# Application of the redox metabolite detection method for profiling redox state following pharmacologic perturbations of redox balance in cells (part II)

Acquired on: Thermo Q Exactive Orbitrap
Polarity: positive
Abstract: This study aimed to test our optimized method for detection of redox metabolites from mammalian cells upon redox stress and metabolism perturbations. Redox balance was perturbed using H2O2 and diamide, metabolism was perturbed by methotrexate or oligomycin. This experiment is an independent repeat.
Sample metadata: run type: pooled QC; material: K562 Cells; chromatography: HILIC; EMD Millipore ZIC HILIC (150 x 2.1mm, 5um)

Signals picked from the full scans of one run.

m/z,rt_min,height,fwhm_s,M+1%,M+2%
74.096,0.12,9.0e7,6,6,-
74.096,0.17,9.7e7,19,5,-
141.138,0.22,6.9e5,22,-,-
128.953,0.31,1.2e6,7,-,-
118.086,0.46,1.3e6,12,-,-
74.096,0.49,7.8e7,10,-,-
128.953,0.49,1.3e6,11,-,-
74.096,0.54,6.9e7,17,-,-
74.098,0.56,5.9e5,30,-,-
128.953,0.59,1.4e6,25,-,-
74.096,0.76,6.5e7,24,-,-
128.953,0.81,7.3e5,7,-,-
118.086,0.86,1.5e6,38,-,-
139.123,0.86,1.3e6,54,-,-
128.953,1.12,9.4e5,17,-,-
74.096,1.16,5.5e7,11,-,-
144.138,1.27,5.7e5,9,-,-
74.096,1.38,5.2e7,9,-,-
128.953,1.38,1.1e6,22,-,-
237.195,1.49,6.0e5,130,-,-
577.517,1.60,1.6e6,9,-,-
701.190,1.63,7.1e6,9,117,-
681.842,1.63,6.6e6,11,139,-
662.495,1.63,6.2e6,11,110,-
643.148,1.63,6.0e6,9,103,-
720.538,1.63,5.0e6,9,139,-
739.885,1.63,4.1e6,11,149,-
623.800,1.63,4.0e6,9,95,-
759.232,1.63,3.4e6,9,-,-
759.900,1.63,2.8e6,11,-,-
955.706,1.63,2.7e6,9,106,-
604.454,1.63,2.7e6,11,129,-
926.685,1.63,2.6e6,9,93,-
778.578,1.63,2.5e6,11,114,-
750.538,1.63,2.3e6,13,36,-
868.642,1.63,2.0e6,11,81,-
897.664,1.63,2.0e6,11,109,-
724.525,1.63,1.9e6,15,43,19
748.522,1.63,1.6e6,13,67,-
585.107,1.63,1.6e6,11,90,-
